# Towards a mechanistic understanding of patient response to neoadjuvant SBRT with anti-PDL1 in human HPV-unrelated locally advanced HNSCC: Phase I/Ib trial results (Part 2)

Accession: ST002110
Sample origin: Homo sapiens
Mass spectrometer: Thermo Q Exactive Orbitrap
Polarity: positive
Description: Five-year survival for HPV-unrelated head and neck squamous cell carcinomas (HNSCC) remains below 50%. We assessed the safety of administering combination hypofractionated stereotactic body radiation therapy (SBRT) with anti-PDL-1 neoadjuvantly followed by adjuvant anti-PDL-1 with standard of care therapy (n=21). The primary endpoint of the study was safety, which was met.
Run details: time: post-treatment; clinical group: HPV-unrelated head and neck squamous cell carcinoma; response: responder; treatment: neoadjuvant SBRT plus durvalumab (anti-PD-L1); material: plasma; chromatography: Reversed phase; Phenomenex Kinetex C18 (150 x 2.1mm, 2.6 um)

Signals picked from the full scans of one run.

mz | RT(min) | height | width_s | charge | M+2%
164.067 | 0.60 | 4.0e6 | 3 | 1 | 14
257.977 | 0.60 | 3.5e6 | 3 | 1 | 14
124.041 | 0.60 | 3.4e6 | 3 | 1 | -
82.014 | 0.60 | 3.4e6 | 3 | 1 | 11
141.051 | 0.60 | 2.9e6 | 3 | 1 | 14
83.039 | 0.60 | 2.3e6 | 3 | - | -
216.950 | 0.60 | 1.9e6 | 3 | 1 | 15
369.924 | 0.60 | 1.8e6 | 3 | 1 | 14
129.020 | 0.60 | 1.7e6 | 3 | 1 | -
74.531 | 0.60 | 1.2e6 | 3 | - | -
169.046 | 0.60 | 1.1e6 | 3 | - | -
71.029 | 0.60 | 1.1e6 | 3 | - | -
146.030 | 0.60 | 9.7e5 | 3 | - | -
274.914 | 0.60 | 7.6e5 | 3 | - | -
234.961 | 0.60 | 7.5e5 | 3 | - | -
91.542 | 0.60 | 7.4e5 | 3 | - | -
198.939 | 0.60 | 7.1e5 | 3 | - | -
458.855 | 0.60 | 6.8e5 | 3 | - | -
159.024 | 0.60 | 5.0e5 | 1 | - | -
95.545 | 0.60 | 4.9e5 | 3 | - | -
114.558 | 0.60 | 4.9e5 | 3 | - | -
286.941 | 0.60 | 4.5e5 | 3 | - | -
167.013 | 0.60 | 8.3e7 | 3 | 1 | 1
125.986 | 0.60 | 8.1e7 | 3 | 1 | 1
84.960 | 0.60 | 7.5e6 | 3 | - | -
94.545 | 0.60 | 4.9e6 | 3 | - | -
208.039 | 0.60 | 4.4e6 | 3 | 1 | -
94.547 | 0.60 | 2.7e6 | 3 | - | -
120.981 | 0.60 | 2.0e6 | 3 | - | -
171.006 | 0.60 | 1.7e6 | 2 | - | -
185.023 | 0.60 | 1.6e6 | 3 | - | -
129.979 | 0.60 | 1.5e6 | 3 | - | -
116.071 | 0.60 | 1.4e6 | 3 | - | -
171.992 | 0.60 | 9.6e5 | 3 | - | -
118.035 | 0.60 | 8.2e5 | 3 | - | -
101.025 | 0.60 | 7.0e5 | 3 | - | -
181.028 | 0.60 | 6.8e5 | 3 | - | -
140.002 | 0.60 | 6.6e5 | 3 | - | -
168.010 | 0.60 | 5.5e5 | 3 | - | -
396.885 | 0.60 | 4.8e5 | 1 | - | -
147.516 | 0.60 | 4.5e5 | 3 | - | -
102.034 | 0.61 | 1.4e8 | 2 | 1 | 2
90.526 | 0.61 | 1.3e8 | 2 | 1 | 2
81.520 | 0.61 | 7.2e7 | 2 | - | -
143.997 | 0.61 | 2.9e7 | 3 | 1 | 1
70.013 | 0.61 | 2.3e7 | 2 | - | -
79.018 | 0.61 | 2.2e7 | 2 | - | -
97.991 | 0.61 | 2.0e7 | 2 | 1 | -
255.944 | 0.61 | 1.7e7 | 2 | 1 | 2
139.018 | 0.61 | 1.4e7 | 2 | 1 | -
102.535 | 0.61 | 1.3e7 | 2 | - | -
91.027 | 0.61 | 8.4e6 | 2 | - | -
296.970 | 0.61 | 6.4e6 | 2 | 1 | -
147.113 | 0.61 | 6.4e6 | 3 | 1 | -
232.928 | 0.61 | 4.6e6 | 2 | - | -
82.022 | 0.61 | 4.0e6 | 2 | - | -
214.917 | 0.61 | 3.8e6 | 3 | 1 | -
102.970 | 0.61 | 3.7e6 | 3 | - | -
116.002 | 0.61 | 3.6e6 | 2 | - | -
133.097 | 0.61 | 2.5e6 | 3 | 1 | -
130.086 | 0.61 | 2.3e6 | 3 | 1 | -
273.954 | 0.61 | 2.3e6 | 2 | - | -
385.901 | 0.61 | 2.1e6 | 2 | - | -
102.532 | 0.61 | 1.9e6 | 2 | - | -
83.517 | 0.61 | 1.4e6 | 2 | - | -
91.024 | 0.61 | 1.3e6 | 2 | - | -
266.927 | 0.61 | 1.0e6 | 2 | - | -
111.541 | 0.61 | 1.0e6 | 2 | - | -
412.862 | 0.61 | 9.9e5 | 2 | - | -
250.938 | 0.61 | 9.5e5 | 2 | - | -
162.007 | 0.61 | 9.5e5 | 3 | - | -
103.032 | 0.61 | 9.2e5 | 2 | - | -
70.514 | 0.61 | 9.0e5 | 2 | - | -
91.524 | 0.61 | 9.0e5 | 2 | - | -
344.875 | 0.61 | 8.6e5 | 2 | - | -
307.953 | 0.61 | 7.7e5 | 2 | - | -
259.937 | 0.61 | 7.4e5 | 2 | - | -
100.033 | 0.61 | 7.2e5 | 3 | - | -
97.534 | 0.61 | 6.1e5 | 2 | - | -
147.990 | 0.61 | 6.1e5 | 3 | - | -
104.523 | 0.61 | 5.5e5 | 2 | - | -
474.833 | 0.61 | 5.4e5 | 1 | - | -
82.019 | 0.61 | 5.3e5 | 2 | - | -
81.014 | 0.61 | 5.2e5 | 3 | - | -
180.044 | 0.61 | 5.1e5 | 2 | - | -
109.042 | 0.61 | 5.0e5 | 2 | - | -
362.886 | 0.61 | 4.4e5 | 3 | - | -
115.087 | 0.61 | 4.4e5 | 3 | - | -
453.889 | 0.61 | 4.2e5 | 2 | - | -
99.531 | 0.61 | 1.4e7 | 2 | - | -
111.039 | 0.61 | 1.4e7 | 2 | - | -
122.547 | 0.61 | 1.2e7 | 2 | - | -
152.947 | 0.61 | 4.0e6 | 2 | - | -
350.892 | 0.61 | 3.9e6 | 1 | - | -
282.905 | 0.61 | 3.6e6 | 2 | - | -
88.023 | 0.61 | 3.3e6 | 2 | - | -
418.879 | 0.61 | 3.1e6 | 1 | - | -
486.866 | 0.61 | 1.9e6 | 2 | - | -
323.931 | 0.61 | 1.6e6 | 2 | - | -
334.914 | 0.61 | 1.2e6 | 2 | - | -
480.849 | 0.61 | 1.2e6 | 1 | - | -
170.958 | 0.61 | 1.0e6 | 2 | - | -
548.837 | 0.61 | 1.0e6 | 1 | - | -
402.902 | 0.61 | 1.0e6 | 2 | - | -
79.520 | 0.61 | 8.0e5 | 2 | - | -
470.889 | 0.61 | 7.6e5 | 2 | - | -
140.068 | 0.61 | 5.8e5 | 2 | - | -
538.876 | 0.61 | 5.1e5 | 1 | - | -
502.840 | 0.61 | 4.9e5 | 1 | - | -
434.853 | 0.61 | 4.5e5 | 1 | - | -
288.921 | 0.62 | 1.4e7 | 2 | 1 | 1
220.934 | 0.62 | 1.3e7 | 2 | 1 | -
356.909 | 0.62 | 4.8e6 | 2 | 1 | -
424.896 | 0.62 | 4.4e6 | 2 | 1 | -
193.974 | 0.62 | 3.5e6 | 2 | - | -
156.077 | 0.62 | 3.0e6 | 3 | 1 | -
304.895 | 0.62 | 3.0e6 | 2 | - | -
272.944 | 0.62 | 1.9e6 | 2 | 1 | 12
554.854 | 0.62 | 1.4e6 | 1 | - | -
204.957 | 0.62 | 1.2e6 | 2 | - | -
622.841 | 0.62 | 1.1e6 | 1 | - | -
340.931 | 0.62 | 8.9e5 | 2 | - | -
690.828 | 0.62 | 8.7e5 | 1 | - | -
408.919 | 0.62 | 7.6e5 | 2 | 1 | -
758.816 | 0.62 | 6.3e5 | 1 | - | -
236.908 | 0.62 | 5.2e5 | 2 | - | -
826.803 | 0.62 | 4.5e5 | 1 | - | -
261.961 | 0.62 | 4.3e5 | 2 | - | -
492.883 | 0.62 | 2.9e6 | 2 | 1 | -
560.871 | 0.62 | 2.3e6 | 2 | 1 | -
161.128 | 0.62 | 2.0e6 | 3 | 1 | -
185.115 | 0.62 | 2.0e6 | 3 | - | -
628.858 | 0.62 | 1.8e6 | 1 | - | -
440.870 | 0.62 | 1.5e6 | 2 | - | -
696.846 | 0.62 | 1.4e6 | 1 | 1 | -
372.883 | 0.62 | 1.2e6 | 2 | - | -
170.092 | 0.62 | 1.1e6 | 4 | - | -
764.833 | 0.62 | 1.1e6 | 1 | 1 | -
508.857 | 0.62 | 1.0e6 | 2 | - | -
576.845 | 0.62 | 8.1e5 | 1 | - | -
644.832 | 0.62 | 8.0e5 | 1 | - | -
832.821 | 0.62 | 7.8e5 | 1 | 1 | -
135.003 | 0.62 | 7.2e5 | 3 | - | -
301.141 | 0.62 | 6.5e5 | 4 | 1 | -
712.820 | 0.62 | 6.3e5 | 2 | - | -
780.807 | 0.62 | 5.9e5 | 1 | - | -
900.808 | 0.62 | 5.9e5 | 1 | - | -
476.906 | 0.62 | 5.2e5 | 2 | - | -
155.079 | 0.62 | 5.0e5 | 3 | - | -
848.794 | 0.62 | 4.5e5 | 1 | - | -
191.077 | 0.63 | 1.7e6 | 2 | - | -
177.061 | 0.63 | 1.2e6 | 2 | - | -
169.095 | 0.63 | 7.8e5 | 3 | - | -
178.059 | 0.63 | 5.9e5 | 3 | - | -
327.051 | 0.63 | 5.8e5 | 2 | - | -
313.035 | 0.63 | 5.4e5 | 2 | - | -
270.977 | 0.63 | 4.1e5 | 2 | - | -
362.926 | 0.63 | 1.7e7 | 2 | 1 | 2
430.913 | 0.63 | 1.5e7 | 2 | 1 | 2
498.900 | 0.63 | 9.1e6 | 2 | 1 | 3
566.888 | 0.63 | 6.2e6 | 2 | 1 | 4
514.874 | 0.63 | 5.4e6 | 2 | 1 | 7
634.875 | 0.63 | 4.5e6 | 2 | 1 | -
582.862 | 0.63 | 4.0e6 | 2 | 1 | 10
702.863 | 0.63 | 3.8e6 | 2 | 1 | -
650.849 | 0.63 | 3.3e6 | 1 | 1 | 8
718.837 | 0.63 | 2.5e6 | 2 | 1 | -
770.850 | 0.63 | 2.5e6 | 2 | 1 | -
786.824 | 0.63 | 2.0e6 | 1 | - | -
838.837 | 0.63 | 1.8e6 | 2 | - | -
854.812 | 0.63 | 1.4e6 | 1 | - | -
175.119 | 0.63 | 1.3e6 | 3 | - | -
906.825 | 0.63 | 1.0e6 | 2 | - | -
734.811 | 0.63 | 8.1e5 | 2 | 1 | -
922.799 | 0.63 | 7.7e5 | 1 | - | -
200.040 | 0.63 | 7.2e5 | 3 | - | -
870.786 | 0.63 | 5.9e5 | 1 | - | -
226.951 | 0.64 | 9.2e7 | 2 | 1 | 1
90.977 | 0.64 | 5.4e7 | 3 | 1 | -
242.925 | 0.64 | 3.7e7 | 2 | 1 | 7
158.964 | 0.64 | 2.6e7 | 2 | 1 | 1
378.900 | 0.64 | 9.7e6 | 2 | 1 | 6
446.887 | 0.64 | 8.6e6 | 2 | 1 | 6
294.939 | 0.64 | 8.2e6 | 2 | 1 | 1
258.899 | 0.64 | 5.9e6 | 2 | - | -
106.950 | 0.64 | 5.7e6 | 2 | - | -
310.912 | 0.64 | 5.7e6 | 2 | 1 | 6
174.938 | 0.64 | 5.3e6 | 2 | - | -
122.924 | 0.64 | 4.1e6 | 2 | - | -
394.874 | 0.64 | 2.2e6 | 2 | - | -
462.861 | 0.64 | 2.1e6 | 2 | - | -
326.886 | 0.64 | 1.5e6 | 2 | - | -
530.848 | 0.64 | 1.4e6 | 2 | - | -
666.823 | 0.64 | 1.2e6 | 1 | - | -
598.836 | 0.64 | 1.2e6 | 1 | - | -
190.912 | 0.64 | 1.0e6 | 2 | - | -
189.160 | 0.64 | 1.0e6 | 2 | - | -
692.833 | 0.64 | 8.1e5 | 1 | - | -
260.897 | 0.64 | 8.1e5 | 2 | - | -
802.798 | 0.64 | 7.8e5 | 1 | - | -
760.820 | 0.64 | 6.9e5 | 1 | - | -
124.923 | 0.64 | 6.0e5 | 2 | - | -
132.003 | 0.64 | 5.9e5 | 2 | - | -
274.873 | 0.64 | 5.3e5 | 2 | - | -
828.807 | 0.64 | 5.2e5 | 1 | - | -
216.923 | 0.65 | 1.8e7 | 1 | - | -
232.896 | 0.65 | 9.7e6 | 1 | - | -
218.920 | 0.65 | 5.7e6 | 1 | - | -
352.897 | 0.65 | 4.3e6 | 1 | - | -
556.859 | 0.65 | 1.6e6 | 1 | - | -
284.910 | 0.65 | 1.6e6 | 1 | - | -
624.846 | 0.65 | 1.2e6 | 1 | - | -
682.802 | 0.65 | 5.4e5 | 1 | - | -
112.896 | 0.65 | 3.2e6 | 2 | - | -
206.894 | 0.65 | 2.8e6 | 1 | - | -
222.868 | 0.65 | 2.0e6 | 1 | - | -
208.891 | 0.65 | 1.9e6 | 1 | - | -
148.935 | 0.65 | 1.5e6 | 1 | - | -
224.865 | 0.65 | 1.3e6 | 1 | - | -
120.003 | 0.65 | 1.3e6 | 2 | - | -
134.019 | 0.65 | 1.2e6 | 1 | - | -
114.893 | 0.65 | 9.8e5 | 1 | - | -
150.014 | 0.65 | 9.2e5 | 2 | - | -
280.092 | 0.65 | 7.2e5 | 2 | - | -
104.107 | 0.66 | 2.8e7 | 2 | 1 | -
80.948 | 0.66 | 1.8e7 | 2 | - | -
90.055 | 0.66 | 1.4e7 | 2 | 1 | -
96.922 | 0.66 | 7.7e6 | 2 | - | -
191.040 | 0.66 | 7.7e6 | 2 | 1 | -
82.945 | 0.66 | 6.3e6 | 2 | - | -
169.058 | 0.66 | 6.0e6 | 2 | 1 | -
98.919 | 0.66 | 2.6e6 | 2 | - | -
207.014 | 0.66 | 2.0e6 | 2 | - | -
76.039 | 0.66 | 2.0e6 | 2 | - | -
185.032 | 0.66 | 1.2e6 | 2 | - | -
106.050 | 0.66 | 1.1e6 | 2 | - | -
248.999 | 0.66 | 9.9e5 | 2 | - | -
225.034 | 0.66 | 8.1e5 | 1 | - | -
151.048 | 0.66 | 7.4e5 | 2 | - | -
306.957 | 0.66 | 6.6e5 | 1 | - | -
148.004 | 0.66 | 6.2e5 | 2 | - | -
177.025 | 0.66 | 5.1e5 | 2 | - | -
152.032 | 0.66 | 4.5e5 | 2 | - | -
162.112 | 0.66 | 1.9e8 | 2 | 1 | -
147.076 | 0.66 | 1.3e7 | 2 | 1 | -
130.050 | 0.66 | 8.1e6 | 4 | 1 | -
219.026 | 0.66 | 6.7e6 | 2 | 1 | 7
120.065 | 0.66 | 3.7e6 | 2 | - | -
256.820 | 0.66 | 3.5e6 | 1 | - | -
138.906 | 0.66 | 2.6e6 | 1 | - | -
254.823 | 0.66 | 2.6e6 | 1 | - | -
196.865 | 0.66 | 2.3e6 | 1 | - | -
198.862 | 0.66 | 2.2e6 | 1 | - | -
272.794 | 0.66 | 2.0e6 | 1 | - | -
164.029 | 0.66 | 1.9e6 | 1 | - | -
140.903 | 0.66 | 1.7e6 | 1 | - | -
258.817 | 0.66 | 1.6e6 | 1 | - | -
376.928 | 0.66 | 1.4e6 | 1 | - | -
270.797 | 0.66 | 1.4e6 | 1 | - | -
214.836 | 0.66 | 1.3e6 | 1 | - | -
148.060 | 0.66 | 1.3e6 | 4 | - | -
164.930 | 0.66 | 1.3e6 | 3 | - | -
176.103 | 0.66 | 1.2e6 | 2 | - | -
198.085 | 0.66 | 1.1e6 | 2 | - | -
212.839 | 0.66 | 1.1e6 | 1 | - | -
169.986 | 0.66 | 9.6e5 | 2 | - | -
274.791 | 0.66 | 8.6e5 | 1 | - | -
200.859 | 0.66 | 7.6e5 | 1 | - | -
84.044 | 0.66 | 7.3e5 | 5 | - | -
102.055 | 0.66 | 6.9e5 | 2 | - | -
241.031 | 0.66 | 6.5e5 | 5 | - | -
154.880 | 0.66 | 6.1e5 | 1 | - | -
180.904 | 0.66 | 6.1e5 | 2 | - | -
163.110 | 0.66 | 5.3e5 | 1 | - | -
192.024 | 0.66 | 5.1e5 | 1 | - | -
220.067 | 0.66 | 4.8e5 | 2 | - | -
308.954 | 0.66 | 4.1e5 | 1 | - | -
264.972 | 0.66 | 4.1e5 | 1 | - | -
203.052 | 0.67 | 4.9e7 | 2 | 1 | 1
114.066 | 0.67 | 1.8e7 | 1 | 1 | -
76.076 | 0.67 | 5.4e6 | 1 | - | -
383.115 | 0.67 | 5.3e6 | 1 | - | -
80.049 | 0.67 | 3.2e6 | 3 | 1 | -
261.011 | 0.67 | 3.1e6 | 1 | - | -
318.970 | 0.67 | 2.8e6 | 1 | - | -
244.079 | 0.67 | 2.2e6 | 1 | - | -
227.125 | 0.67 | 2.0e6 | 1 | - | -
320.966 | 0.67 | 1.7e6 | 1 | - | -
136.048 | 0.67 | 1.7e6 | 1 | - | -
378.925 | 0.67 | 1.4e6 | 1 | - | -
263.007 | 0.67 | 8.8e5 | 1 | - | -
126.022 | 0.67 | 7.9e5 | 4 | - | -
334.943 | 0.67 | 6.8e5 | 1 | - | -
323.011 | 0.67 | 6.7e5 | 1 | - | -
231.145 | 0.67 | 5.3e5 | 1 | - | -
132.077 | 0.67 | 4.4e7 | 2 | 1 | 1
146.118 | 0.67 | 5.1e6 | 1 | 1 | -
74.096 | 0.67 | 1.9e6 | 1 | - | -
129.066 | 0.67 | 1.5e6 | 1 | - | -
417.002 | 0.67 | 1.4e6 | 1 | - | -
249.155 | 0.67 | 1.1e6 | 1 | - | -
539.107 | 0.67 | 8.4e5 | 1 | - | -
432.976 | 0.67 | 7.7e5 | 1 | - | -
154.059 | 0.67 | 5.5e5 | 1 | - | -
276.119 | 0.67 | 4.7e5 | 3 | - | -
133.074 | 0.67 | 4.2e5 | 2 | - | -
116.071 | 0.68 | 7.3e7 | 2 | 1 | -
337.061 | 0.68 | 1.6e7 | 4 | 1 | 2
359.043 | 0.68 | 4.4e6 | 3 | 1 | -
353.035 | 0.68 | 4.4e6 | 4 | 1 | -
70.065 | 0.68 | 3.8e6 | 2 | 1 | -
651.134 | 0.68 | 2.4e6 | 2 | 1 | -
375.017 | 0.68 | 1.9e6 | 3 | - | -
205.119 | 0.68 | 1.6e6 | 2 | - | -
673.116 | 0.68 | 1.2e6 | 1 | 1 | -
122.027 | 0.68 | 8.3e5 | 2 | - | -
517.124 | 0.68 | 6.3e5 | 1 | - | -
689.090 | 0.68 | 5.6e5 | 1 | - | -
179.005 | 0.68 | 5.0e5 | 1 | - | -
293.097 | 0.68 | 3.1e8 | 2 | 1 | 2
315.079 | 0.68 | 1.6e8 | 7 | 1 | 2
331.053 | 0.68 | 1.9e7 | 2 | 1 | 5
144.102 | 0.68 | 8.8e6 | 2 | 1 | -
160.133 | 0.68 | 8.0e6 | 1 | 1 | -
629.152 | 0.68 | 5.7e6 | 2 | 1 | 6
249.108 | 0.68 | 3.6e6 | 2 | 1 | -
192.159 | 0.68 | 3.2e6 | 1 | 1 | -
102.128 | 0.68 | 2.4e6 | 2 | - | -
217.082 | 0.68 | 2.0e6 | 2 | 1 | -
645.126 | 0.68 | 1.3e6 | 2 | 1 | -
121.072 | 0.68 | 1.3e6 | 2 | - | -
607.170 | 0.68 | 1.2e6 | 2 | - | -
102.066 | 0.68 | 1.2e6 | 2 | - | -
102.055 | 0.68 | 1.1e6 | 4 | - | -
158.118 | 0.68 | 1.1e6 | 1 | - | -
667.108 | 0.68 | 9.2e5 | 2 | 1 | -
121.966 | 0.68 | 7.2e5 | 1 | - | -
85.028 | 0.68 | 7.1e5 | 2 | - | -
88.112 | 0.68 | 6.1e5 | 1 | - | -
585.188 | 0.68 | 4.3e5 | 1 | - | -
176.128 | 0.68 | 4.1e5 | 1 | - | -
204.123 | 0.69 | 1.1e8 | 1 | 1 | 1
118.086 | 0.69 | 7.9e7 | 3 | 1 | 11
132.102 | 0.69 | 4.9e7 | 2 | 1 | -
72.081 | 0.69 | 1.7e7 | 2 | 1 | -
166.086 | 0.69 | 1.6e7 | 2 | 1 | -
86.096 | 0.69 | 1.5e7 | 1 | 1 | -
182.081 | 0.69 | 1.4e7 | 1 | 1 | -
169.036 | 0.69 | 1.1e7 | 1 | 1 | -
144.982 | 0.69 | 6.9e6 | 1 | 1 | 41
229.154 | 0.69 | 6.6e6 | 1 | 1 | -
136.076 | 0.69 | 4.6e6 | 1 | 1 | -
150.058 | 0.69 | 4.2e6 | 2 | 1 | 4
130.086 | 0.69 | 4.1e6 | 2 | 1 | -
218.139 | 0.69 | 3.9e6 | 1 | 1 | -
215.016 | 0.69 | 3.5e6 | 2 | 1 | -
165.055 | 0.69 | 3.5e6 | 1 | 1 | -
137.046 | 0.69 | 3.3e6 | 2 | 1 | 15
232.154 | 0.69 | 2.6e6 | 2 | 1 | -
98.984 | 0.69 | 1.9e6 | 6 | - | -
229.118 | 0.69 | 1.6e6 | 2 | 1 | -
123.044 | 0.69 | 1.2e6 | 1 | - | -
236.998 | 0.69 | 1.1e6 | 2 | - | -
133.032 | 0.69 | 1.1e6 | 2 | - | -
163.054 | 0.69 | 9.6e5 | 2 | - | -
186.112 | 0.69 | 8.9e5 | 2 | - | -
147.044 | 0.69 | 8.5e5 | 1 | - | -
241.154 | 0.69 | 8.3e5 | 1 | - | -
148.097 | 0.69 | 6.7e5 | 2 | - | -
153.066 | 0.69 | 6.3e5 | 2 | - | -
119.016 | 0.69 | 5.8e5 | 2 | - | -
153.139 | 0.69 | 5.8e5 | 1 | - | -
248.149 | 0.69 | 5.7e5 | 2 | - | -
505.089 | 0.69 | 5.3e5 | 1 | - | -
119.049 | 0.69 | 5.1e5 | 1 | - | -
276.144 | 0.69 | 5.1e5 | 2 | - | -
191.017 | 0.69 | 5.0e5 | 2 | - | -
270.958 | 0.69 | 4.7e5 | 2 | - | -
290.159 | 0.69 | 4.1e5 | 2 | - | -
194.117 | 0.69 | 4.1e5 | 2 | - | -
192.069 | 0.69 | 4.1e5 | 2 | - | -
170.096 | 0.69 | 9.2e5 | 75 | - | -
188.071 | 0.70 | 4.3e6 | 2 | 1 | -
205.097 | 0.70 | 3.5e6 | 2 | 1 | -
435.038 | 0.70 | 5.1e5 | 4 | - | -
457.020 | 0.70 | 4.9e5 | 4 | - | -
257.074 | 0.70 | 4.8e5 | 3 | - | -
142.948 | 0.70 | 1.6e6 | 2 | - | -
164.930 | 0.70 | 9.4e5 | 2 | - | -
111.519 | 0.70 | 9.3e5 | 2 | - | -
247.144 | 0.70 | 8.1e5 | 4 | - | -
371.997 | 0.70 | 8.1e5 | 8 | - | -
102.034 | 0.70 | 8.1e5 | 7 | - | -
198.097 | 0.70 | 8.0e5 | 3 | - | -
258.110 | 0.70 | 6.1e5 | 3 | - | -
227.079 | 0.70 | 5.9e5 | 2 | - | -
167.013 | 0.70 | 5.6e5 | 3 | - | -
100.011 | 0.70 | 4.9e5 | 2 | - | -
140.986 | 0.70 | 4.7e5 | 1 | - | -
185.115 | 0.70 | 4.4e5 | 2 | - | -
